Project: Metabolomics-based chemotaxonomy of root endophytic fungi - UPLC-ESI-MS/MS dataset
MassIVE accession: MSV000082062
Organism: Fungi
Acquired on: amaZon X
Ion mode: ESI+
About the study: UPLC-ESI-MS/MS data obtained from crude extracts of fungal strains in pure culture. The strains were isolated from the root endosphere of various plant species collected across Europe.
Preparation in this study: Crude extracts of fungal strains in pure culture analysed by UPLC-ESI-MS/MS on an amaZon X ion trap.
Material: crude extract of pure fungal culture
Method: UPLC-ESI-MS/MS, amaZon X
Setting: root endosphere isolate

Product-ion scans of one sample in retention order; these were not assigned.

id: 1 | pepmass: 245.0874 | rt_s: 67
242.304 (0.09)
228.022 (0.09)
226.851 (0.18)
226.152 (0.17)
225.845 (0.12)
225.044 (0.45)
217.103 (1.00)
215.004 (0.13)
212.959 (0.09)
207.088 (0.19)
202.897 (0.14)
201.017 (0.10)
198.978 (0.08)
187.053 (0.09)
172.923 (0.08)
165.026 (0.45)
131.028 (0.13)
120.071 (0.68)

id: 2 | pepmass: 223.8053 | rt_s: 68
204.979 (0.19)
204.084 (0.48)
201.961 (0.10)
200.936 (0.42)
199.933 (0.37)
198.873 (0.12)
195.156 (0.08)
194.951 (0.18)
182.957 (0.11)
179.042 (0.08)
178.110 (1.00)
172.056 (0.16)
164.963 (0.27)
158.928 (0.20)
123.082 (0.11)
118.993 (0.16)

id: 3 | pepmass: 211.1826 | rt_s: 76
208.957 (0.26)
193.106 (0.29)
192.101 (0.60)
191.867 (1.00)
190.995 (0.23)
182.063 (0.30)
181.155 (0.49)
166.120 (0.18)
165.010 (0.85)
151.147 (0.28)
135.051 (0.15)

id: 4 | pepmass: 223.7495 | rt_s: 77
219.772 (0.25)
211.982 (0.17)
205.233 (0.11)
204.060 (0.61)
200.888 (0.46)
198.897 (0.19)
194.958 (0.13)
193.930 (0.11)
193.053 (0.22)
178.086 (1.00)
175.872 (0.13)
165.019 (0.14)
148.053 (0.11)
140.022 (0.31)
123.084 (0.19)

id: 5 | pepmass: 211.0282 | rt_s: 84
208.959 (0.13)
194.058 (0.16)
192.992 (0.16)
191.967 (0.15)
191.884 (0.75)
190.998 (0.12)
183.100 (0.29)
182.102 (0.13)
181.096 (0.45)
167.147 (0.36)
166.062 (0.25)
165.026 (1.00)
152.020 (0.20)
127.053 (0.13)
124.922 (0.14)
112.954 (0.12)

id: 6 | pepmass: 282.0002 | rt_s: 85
265.285 (0.18)
265.121 (0.24)
263.937 (0.24)
263.117 (0.10)
261.973 (0.15)
259.957 (0.22)
259.050 (0.13)
258.049 (1.00)
247.227 (0.54)
245.225 (0.15)
236.939 (0.12)
235.915 (0.12)
235.066 (0.09)
163.150 (0.19)
151.084 (0.10)
149.128 (0.13)
125.077 (0.08)
117.053 (0.11)

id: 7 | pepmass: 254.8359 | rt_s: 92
246.114 (0.02)
240.067 (0.17)
239.057 (1.00)
237.206 (0.03)
237.005 (0.07)
236.035 (0.15)
235.023 (1.00)
231.847 (0.03)
230.863 (0.03)
228.078 (0.04)
213.059 (0.61)
198.960 (0.03)
193.049 (0.05)
191.902 (0.03)
189.151 (0.03)
175.080 (0.04)
162.897 (0.03)
134.966 (0.02)

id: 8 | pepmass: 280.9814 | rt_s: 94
263.920 (0.15)
263.188 (0.08)
261.976 (0.11)
261.062 (0.27)
260.188 (0.10)
258.972 (0.12)
258.052 (1.00)
255.821 (0.08)
250.975 (0.07)
250.003 (0.09)
247.175 (0.15)
245.118 (0.08)
239.819 (0.07)
237.849 (0.07)
237.137 (0.07)
191.072 (0.09)
149.003 (0.09)
125.991 (0.07)

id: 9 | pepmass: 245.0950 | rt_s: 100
231.740 (0.10)
228.989 (0.09)
227.976 (0.28)
227.018 (0.31)
225.772 (0.09)
224.957 (0.27)
222.012 (0.09)
217.070 (0.64)
215.071 (0.32)
196.102 (0.09)
186.197 (0.09)
172.978 (0.09)
172.105 (0.19)
165.050 (0.32)
153.028 (0.08)
139.010 (0.12)
120.073 (1.00)
100.084 (0.09)

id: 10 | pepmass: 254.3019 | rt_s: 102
240.073 (0.04)
239.063 (1.00)
237.080 (0.02)
236.879 (0.04)
236.038 (0.12)
235.032 (0.71)
234.091 (0.07)
231.825 (0.04)
223.244 (0.03)
219.152 (0.03)
218.106 (0.03)
212.993 (0.24)
211.126 (0.03)
181.053 (0.02)
175.090 (0.04)
148.992 (0.02)
135.103 (0.03)
123.128 (0.03)

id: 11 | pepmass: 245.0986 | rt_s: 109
228.059 (0.12)
227.003 (0.11)
226.831 (0.20)
226.005 (0.30)
225.217 (0.12)
220.818 (0.12)
217.073 (0.86)
215.084 (0.12)
209.036 (0.10)
201.020 (0.13)
198.995 (0.12)
187.077 (0.10)
186.104 (0.16)
183.988 (0.14)
165.038 (0.18)
159.928 (0.11)
130.053 (0.14)
120.055 (1.00)

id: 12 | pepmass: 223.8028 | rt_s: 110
221.991 (0.11)
220.181 (0.19)
203.872 (0.12)
203.180 (0.14)
201.972 (0.16)
200.847 (0.47)
199.929 (0.18)
198.904 (0.13)
184.865 (0.11)
181.866 (0.13)
179.864 (0.10)
179.153 (0.18)
178.113 (1.00)
176.918 (0.09)
175.994 (0.09)
165.005 (0.37)
122.964 (0.17)
119.038 (0.17)
